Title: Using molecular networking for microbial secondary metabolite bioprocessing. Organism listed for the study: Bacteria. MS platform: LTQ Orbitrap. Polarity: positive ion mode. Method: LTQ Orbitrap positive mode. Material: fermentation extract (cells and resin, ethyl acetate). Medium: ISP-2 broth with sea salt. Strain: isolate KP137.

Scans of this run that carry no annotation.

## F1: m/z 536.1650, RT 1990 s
520.138(235) / 519.137(999) / 504.107(195) / 503.106(598) / 322.077(21) / 300.061(90) / 299.061(679) / 281.050(26) / 273.817(26) / 204.077(20)

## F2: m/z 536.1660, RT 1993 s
519.136(999) / 503.105(694) / 415.035(22) / 322.076(26) / 299.060(722) / 281.049(28) / 204.078(22)

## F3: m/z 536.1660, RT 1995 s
520.137(304) / 519.136(999) / 504.106(241) / 503.105(610) / 322.077(23) / 300.060(111) / 299.061(696) / 281.049(25) / 204.077(26)

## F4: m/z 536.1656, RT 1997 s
519.137(999) / 503.106(715) / 415.035(22) / 322.077(24) / 299.061(707) / 281.050(26) / 273.818(33) / 204.076(26)

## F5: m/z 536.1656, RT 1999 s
520.138(319) / 519.137(999) / 504.107(248) / 503.106(585) / 322.077(21) / 300.061(114) / 299.061(672) / 281.050(27) / 273.817(34) / 204.075(28)

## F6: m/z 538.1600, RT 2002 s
521.135(513) / 520.137(999) / 505.104(348) / 504.106(517) / 301.057(132) / 300.061(258) / 299.061(387) / 204.076(51)

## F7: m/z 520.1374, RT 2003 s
504.106(999) / 479.310(21) / 448.480(41) / 441.473(22) / 416.036(29) / 383.761(22) / 378.731(21) / 300.060(555) / 299.061(605) / 284.078(29) / 281.046(25) / 274.929(25) / 273.817(257) / 271.873(22) / 266.031(24) / 265.935(27) / 265.917(26) / 264.103(36) / 244.944(24) / 204.161(33) / 204.076(207) / 135.157(21)

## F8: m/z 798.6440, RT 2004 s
782.617(69) / 781.616(392) / 780.637(26) / 776.508(23) / 666.740(22) / 652.004(29) / 649.480(22) / 645.820(67) / 626.520(31) / 625.516(64) / 603.530(31) / 551.501(38) / 538.489(42) / 537.486(82) / 524.474(64) / 523.470(140) / 448.484(42) / 324.261(33) / 323.257(622) / 310.897(23) / 310.282(62) / 309.278(999) / 284.077(35) / 273.817(60) / 272.857(23) / 272.819(37) / 272.695(23) / 272.282(44) / 272.239(23) / 272.105(31) / 272.087(29) / 271.956(27) / 271.882(23) / 269.948(22) / 252.273(41) / 227.877(23)

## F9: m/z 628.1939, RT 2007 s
602.749(34) / 593.156(264) / 571.439(34) / 531.980(37) / 530.625(32) / 526.297(43) / 460.205(32) / 448.479(44) / 445.118(346) / 429.087(41) / 415.250(43) / 371.100(999) / 358.786(32) / 355.069(444) / 340.882(39) / 333.683(37) / 321.095(35) / 311.294(41) / 285.009(41) / 284.145(32) / 284.077(68) / 273.817(406) / 266.701(33) / 265.950(33) / 265.797(49) / 264.103(54) / 252.269(68) / 227.022(112) / 225.042(108) / 223.063(469) / 208.903(35) / 204.160(70) / 204.076(308) / 203.991(61) / 186.887(32) / 175.871(32)

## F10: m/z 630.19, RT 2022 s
612.168(51) / 595.153(57) / 594.155(625) / 448.473(29) / 447.112(27) / 446.119(468) / 445.119(169) / 390.111(41) / 373.095(46) / 372.100(999) / 371.100(761) / 357.065(33) / 356.069(345) / 355.069(305) / 297.082(41) / 284.079(36) / 281.247(42) / 273.817(45) / 273.050(30) / 272.753(25) / 272.740(28) / 272.335(24) / 272.304(43) / 272.286(37) / 272.261(25) / 272.058(31) / 265.913(25) / 265.892(37) / 228.020(37) / 227.022(94) / 225.042(118) / 224.071(28) / 224.062(213) / 223.063(645) / 204.080(187) / 203.995(24)

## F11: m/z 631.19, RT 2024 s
613.165(56) / 606.485(35) / 602.741(38) / 596.155(47) / 595.154(779) / 517.913(35) / 448.485(44) / 447.116(457) / 446.309(36) / 446.120(108) / 445.119(125) / 431.081(39) / 374.101(39) / 373.097(999) / 372.101(374) / 371.100(681) / 357.066(299) / 356.069(129) / 355.069(258) / 297.079(52) / 284.077(72) / 281.247(72) / 273.817(369) / 265.908(40) / 265.858(37) / 265.846(35) / 264.104(57) / 229.019(34) / 227.040(58) / 227.021(56) / 225.060(270) / 225.043(80) / 224.062(133) / 223.063(691) / 204.083(292) / 203.998(47)

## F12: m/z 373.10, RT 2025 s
357.750(52) / 357.065(999) / 356.069(388) / 329.208(44) / 287.231(56) / 284.078(64) / 273.817(520) / 265.841(36) / 265.837(36) / 265.774(45) / 264.102(54) / 252.269(60) / 234.843(46) / 204.166(63) / 204.082(440) / 203.998(108) / 197.074(49) / 157.902(42) / 132.161(39) / 92.003(44)

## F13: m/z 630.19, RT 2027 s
612.168(63) / 595.152(45) / 594.156(652) / 472.250(28) / 448.493(28) / 446.119(497) / 445.119(186) / 421.283(26) / 390.111(46) / 389.112(30) / 373.097(55) / 372.101(999) / 371.100(762) / 357.066(29) / 356.069(322) / 355.069(265) / 298.080(37) / 297.083(62) / 284.078(45) / 281.247(42) / 273.817(75) / 273.288(27) / 273.249(30) / 273.052(41) / 272.785(30) / 272.280(30) / 272.018(35) / 252.276(37) / 228.020(32) / 227.021(100) / 225.042(151) / 224.062(209) / 223.063(673) / 204.166(31) / 204.082(203) / 203.998(30)

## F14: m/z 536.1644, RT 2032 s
519.137(999) / 503.106(624) / 322.077(21) / 299.061(627) / 281.050(25) / 273.817(71) / 204.081(54)

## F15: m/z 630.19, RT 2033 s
616.897(30) / 612.165(56) / 595.153(117) / 594.156(624) / 448.508(41) / 447.114(59) / 446.119(441) / 445.118(188) / 441.525(34) / 439.972(28) / 430.087(37) / 416.699(27) / 373.097(146) / 372.101(999) / 371.100(741) / 357.066(82) / 356.070(266) / 355.069(293) / 352.964(27) / 321.195(30) / 284.078(64) / 281.247(52) / 279.715(27) / 273.817(327) / 264.103(43) / 227.021(112) / 226.042(36) / 225.059(42) / 225.042(130) / 224.062(186) / 223.063(587) / 218.903(28) / 204.168(38) / 204.083(252) / 203.998(50) / 195.034(29)

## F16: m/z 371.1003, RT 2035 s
356.069(999) / 355.069(775) / 317.045(41) / 284.078(80) / 281.830(41) / 273.817(109) / 272.711(46) / 272.299(60) / 272.274(60) / 272.199(44) / 272.117(58) / 272.070(57) / 272.031(49) / 272.010(48) / 271.927(53) / 271.864(39) / 271.849(50) / 271.754(42) / 270.997(46) / 267.717(37) / 265.980(40) / 265.903(38) / 256.057(39) / 252.277(39) / 242.761(38) / 204.170(72) / 204.086(334) / 204.002(81) / 170.917(38) / 151.955(34) / 145.108(34) / 143.134(34) / 103.874(36) / 102.858(37) / 96.096(33)

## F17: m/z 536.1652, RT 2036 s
519.137(999) / 503.106(635) / 299.061(606) / 281.050(23) / 204.082(58)

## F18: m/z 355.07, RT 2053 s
341.133(35) / 321.356(35) / 304.717(39) / 303.018(77) / 299.118(49) / 294.202(36) / 292.047(40) / 288.172(38) / 285.009(999) / 284.078(88) / 282.958(39) / 273.817(453) / 268.978(451) / 265.824(36) / 252.280(70) / 204.172(74) / 204.086(358) / 160.192(38) / 129.888(34) / 102.014(34) / 97.968(33)

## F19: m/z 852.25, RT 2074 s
818.210(90) / 817.210(363) / 816.212(539) / 815.212(165) / 579.123(43) / 578.125(84) / 577.125(57) / 520.138(44) / 519.137(47) / 505.104(92) / 504.107(198) / 503.106(186) / 447.116(66) / 446.120(155) / 445.119(201) / 431.085(72) / 430.088(146) / 429.087(202) / 373.090(48) / 372.101(113) / 371.100(212) / 361.024(31) / 360.027(61) / 359.027(131) / 357.066(243) / 356.069(570) / 355.069(999) / 342.997(26) / 301.057(43) / 300.061(88) / 299.061(275) / 297.082(35) / 285.009(85) / 283.030(30) / 268.978(94) / 266.999(27)

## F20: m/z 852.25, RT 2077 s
818.209(84) / 817.209(414) / 816.212(610) / 815.212(127) / 594.156(27) / 579.123(47) / 578.125(91) / 577.124(54) / 520.138(47) / 519.138(44) / 505.104(109) / 504.107(199) / 503.106(184) / 447.116(67) / 446.120(162) / 445.119(206) / 431.085(83) / 430.088(155) / 429.088(209) / 373.091(50) / 372.101(117) / 371.100(216) / 361.024(31) / 360.027(63) / 359.027(126) / 357.066(246) / 356.069(592) / 355.069(999) / 301.057(46) / 300.061(95) / 299.061(279) / 297.082(39) / 285.009(81) / 283.030(27) / 268.978(92) / 266.998(29)

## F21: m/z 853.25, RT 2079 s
818.211(108) / 817.209(939) / 816.212(977) / 801.176(27) / 594.156(30) / 579.123(80) / 578.125(97) / 577.124(60) / 521.136(38) / 520.138(54) / 519.137(41) / 505.104(151) / 504.106(199) / 503.106(165) / 447.116(105) / 446.120(177) / 445.119(183) / 431.085(112) / 430.088(150) / 429.088(193) / 373.095(80) / 372.101(118) / 371.100(217) / 361.024(40) / 360.028(55) / 359.027(109) / 357.066(347) / 356.069(607) / 355.069(999) / 301.057(59) / 300.061(91) / 299.061(268) / 297.082(37) / 285.009(65) / 273.817(45) / 268.978(70)

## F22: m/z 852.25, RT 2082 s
818.210(66) / 817.211(481) / 816.214(735) / 815.214(44) / 594.158(29) / 579.124(56) / 578.127(93) / 577.126(52) / 520.139(52) / 519.138(41) / 505.105(120) / 504.108(200) / 503.107(167) / 447.118(71) / 446.121(167) / 445.120(189) / 431.086(72) / 430.089(165) / 429.088(193) / 373.093(52) / 372.102(123) / 371.101(202) / 361.025(30) / 360.028(66) / 359.028(122) / 357.067(260) / 356.070(614) / 355.070(999) / 301.058(44) / 300.062(90) / 299.062(262) / 297.083(37) / 285.010(79) / 273.818(27) / 268.978(76) / 266.999(28)

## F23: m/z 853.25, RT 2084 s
818.213(57) / 817.211(999) / 816.214(783) / 801.182(26) / 579.124(96) / 578.127(78) / 577.126(51) / 521.137(39) / 520.140(41) / 519.138(38) / 505.105(165) / 504.108(150) / 503.107(164) / 447.117(109) / 446.121(133) / 445.120(163) / 431.086(105) / 430.089(113) / 429.089(159) / 373.096(76) / 372.102(95) / 371.101(180) / 361.025(37) / 360.028(43) / 359.028(98) / 357.067(348) / 356.070(445) / 355.070(890) / 301.058(58) / 300.062(69) / 299.062(215) / 297.082(37) / 285.010(59) / 283.263(27) / 273.818(50) / 268.979(55)

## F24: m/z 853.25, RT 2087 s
818.214(47) / 817.211(999) / 816.213(533) / 595.158(22) / 579.124(83) / 578.126(57) / 577.126(41) / 521.136(40) / 520.138(35) / 519.139(29) / 505.105(148) / 504.108(125) / 503.107(114) / 447.117(95) / 446.120(95) / 445.120(136) / 431.086(93) / 430.089(89) / 429.088(130) / 373.096(68) / 372.102(71) / 371.101(146) / 361.025(43) / 360.028(38) / 359.028(88) / 357.066(309) / 356.070(367) / 355.069(724) / 301.058(50) / 300.061(49) / 299.062(179) / 297.082(26) / 285.010(53) / 283.263(21) / 273.818(45) / 268.978(42)

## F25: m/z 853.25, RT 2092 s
818.211(33) / 817.211(999) / 816.214(293) / 595.155(24) / 579.124(81) / 578.126(39) / 577.125(33) / 521.136(35) / 520.139(25) / 519.139(26) / 505.105(143) / 504.107(95) / 503.107(109) / 447.117(102) / 446.120(80) / 445.120(116) / 431.086(88) / 430.089(74) / 429.088(105) / 373.096(64) / 372.101(55) / 371.101(130) / 361.024(34) / 360.028(30) / 359.028(70) / 357.066(294) / 356.070(289) / 355.070(614) / 301.058(36) / 300.061(50) / 299.062(152) / 297.083(27) / 285.009(41) / 283.263(31) / 273.818(51) / 268.978(35)

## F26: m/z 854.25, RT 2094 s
819.213(73) / 818.211(999) / 817.211(211) / 585.450(30) / 580.124(45) / 579.123(38) / 521.136(33) / 520.142(23) / 506.105(92) / 505.105(81) / 504.108(76) / 503.107(56) / 448.116(55) / 447.116(71) / 446.120(72) / 445.120(45) / 432.086(47) / 431.085(73) / 430.090(69) / 429.088(53) / 373.097(54) / 372.101(51) / 371.100(69) / 361.025(32) / 360.027(30) / 359.029(38) / 358.066(95) / 357.066(253) / 356.070(286) / 355.069(331) / 301.058(45) / 300.061(37) / 299.062(95) / 285.010(28) / 283.263(74) / 273.818(113)

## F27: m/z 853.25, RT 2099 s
818.213(57) / 817.209(999) / 816.211(202) / 801.176(22) / 579.122(77) / 578.125(35) / 577.125(31) / 521.135(32) / 519.138(27) / 505.104(144) / 504.106(87) / 503.106(94) / 447.116(82) / 446.119(71) / 445.119(115) / 431.085(81) / 430.088(63) / 429.088(95) / 373.094(55) / 372.101(49) / 371.100(118) / 361.024(34) / 360.027(24) / 359.027(65) / 357.065(295) / 356.069(256) / 355.069(568) / 301.057(43) / 300.060(40) / 299.061(143) / 297.082(25) / 285.008(29) / 283.262(43) / 273.817(57) / 268.978(33)

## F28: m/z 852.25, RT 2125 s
850.644(29) / 816.211(999) / 815.210(305) / 800.176(22) / 594.156(25) / 578.125(96) / 577.124(72) / 520.139(37) / 519.137(34) / 504.106(179) / 503.106(170) / 446.119(126) / 445.118(151) / 430.088(133) / 429.087(148) / 373.080(37) / 372.101(74) / 371.100(153) / 360.027(31) / 359.027(93) / 356.069(387) / 355.068(787) / 300.060(52) / 299.061(171) / 297.081(23) / 285.009(37) / 283.262(32) / 273.817(99) / 268.978(37)

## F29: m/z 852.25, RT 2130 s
850.642(32) / 817.212(37) / 816.211(999) / 815.210(339) / 594.157(22) / 578.125(88) / 577.124(74) / 520.137(40) / 519.138(47) / 504.106(155) / 503.105(170) / 446.119(116) / 445.118(147) / 430.087(109) / 429.087(159) / 373.079(37) / 372.100(87) / 371.100(174) / 360.028(31) / 359.027(84) / 356.069(377) / 355.068(745) / 300.060(68) / 299.061(176) / 297.081(23) / 285.009(39) / 283.262(37) / 273.817(23) / 268.977(36)

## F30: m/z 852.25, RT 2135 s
850.643(29) / 817.213(39) / 816.211(999) / 815.211(337) / 800.184(22) / 645.847(23) / 593.155(23) / 578.125(86) / 577.518(24) / 577.124(79) / 520.137(41) / 519.137(44) / 504.107(175) / 503.106(192) / 446.119(124) / 445.118(179) / 430.088(118) / 429.087(161) / 373.080(40) / 372.100(89) / 371.100(180) / 360.028(33) / 359.027(90) / 356.069(413) / 355.069(866) / 300.060(52) / 299.061(191) / 297.082(29) / 285.009(45) / 283.262(41) / 273.817(112) / 268.977(48)

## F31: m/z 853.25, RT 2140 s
818.211(44) / 817.209(999) / 816.212(299) / 645.850(27) / 585.445(50) / 579.122(104) / 578.127(44) / 577.123(33) / 521.136(36) / 520.137(32) / 505.104(127) / 504.106(80) / 503.106(90) / 447.116(74) / 446.120(93) / 445.118(97) / 431.085(79) / 430.089(69) / 429.087(114) / 373.096(61) / 372.100(57) / 371.100(130) / 361.023(29) / 360.028(26) / 359.027(74) / 357.066(284) / 356.069(260) / 355.069(619) / 301.057(45) / 300.060(45) / 299.061(160) / 297.082(29) / 285.009(31) / 283.262(93) / 273.817(127) / 268.977(26)

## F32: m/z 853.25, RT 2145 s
818.212(72) / 817.208(999) / 816.211(337) / 645.870(33) / 585.446(56) / 579.122(79) / 578.125(55) / 521.135(38) / 519.138(32) / 505.103(141) / 504.106(121) / 503.105(103) / 447.115(88) / 446.118(86) / 445.118(108) / 431.083(74) / 430.087(82) / 429.087(92) / 373.094(76) / 372.100(50) / 371.100(116) / 361.023(37) / 360.026(29) / 359.027(40) / 357.065(291) / 356.068(290) / 355.068(623) / 301.056(32) / 300.059(45) / 299.061(153) / 297.082(37) / 285.008(27) / 283.262(111) / 273.817(151) / 268.977(36) / 264.104(27)

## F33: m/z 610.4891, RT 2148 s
594.463(110) / 593.460(999) / 312.297(65) / 311.293(752) / 273.818(80) / 204.089(63)

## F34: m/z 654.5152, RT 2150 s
645.880(25) / 637.486(999) / 448.530(25) / 443.373(31) / 311.293(904) / 284.077(25) / 273.817(134) / 264.104(25) / 204.090(106) / 204.006(23)

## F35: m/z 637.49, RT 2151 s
443.372(23) / 311.293(999) / 284.077(29) / 273.817(173) / 204.175(27) / 204.090(139) / 204.005(29)

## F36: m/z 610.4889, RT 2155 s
594.463(173) / 593.460(999) / 591.500(24) / 312.296(90) / 311.293(735) / 284.078(23) / 273.817(121) / 204.091(92)

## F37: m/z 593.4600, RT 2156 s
312.296(37) / 311.293(999) / 273.817(120) / 204.089(101)

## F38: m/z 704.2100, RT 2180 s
669.172(133) / 668.174(999) / 652.143(81) / 645.908(22) / 520.138(72) / 464.129(33) / 447.114(58) / 446.119(711) / 445.118(416) / 431.084(61) / 430.087(680) / 429.087(403) / 373.094(22) / 372.100(315) / 371.100(298) / 360.026(60) / 359.027(75) / 357.064(23) / 356.069(179) / 355.068(214) / 309.277(25) / 300.060(75) / 299.060(143) / 298.081(64) / 297.081(113) / 285.008(33) / 273.817(113) / 268.978(30) / 225.042(23) / 224.062(58) / 223.063(185) / 204.095(78)

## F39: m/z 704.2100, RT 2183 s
669.172(55) / 668.174(999) / 652.142(96) / 645.920(29) / 520.138(72) / 464.130(32) / 447.115(31) / 446.119(697) / 445.118(408) / 431.081(26) / 430.088(630) / 429.087(359) / 372.100(253) / 371.100(305) / 360.028(35) / 359.028(54) / 356.069(175) / 355.068(196) / 309.278(52) / 300.060(62) / 299.061(152) / 298.081(53) / 297.081(136) / 285.009(37) / 284.077(30) / 273.817(157) / 268.977(29) / 225.042(36) / 224.061(56) / 223.063(192) / 204.093(110)

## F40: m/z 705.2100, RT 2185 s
670.174(36) / 669.172(999) / 653.143(61) / 652.028(33) / 645.904(45) / 521.134(39) / 448.545(41) / 447.116(577) / 446.119(215) / 445.118(282) / 431.085(515) / 430.088(166) / 429.087(231) / 373.096(201) / 372.100(96) / 371.100(204) / 361.025(36) / 359.027(50) / 357.064(111) / 356.069(60) / 355.069(157) / 301.057(58) / 299.077(50) / 299.060(109) / 297.081(86) / 284.077(36) / 273.817(48) / 272.321(32) / 272.288(45) / 272.055(44) / 266.048(30) / 252.309(31) / 225.060(36) / 225.042(31) / 223.063(165) / 204.092(177)
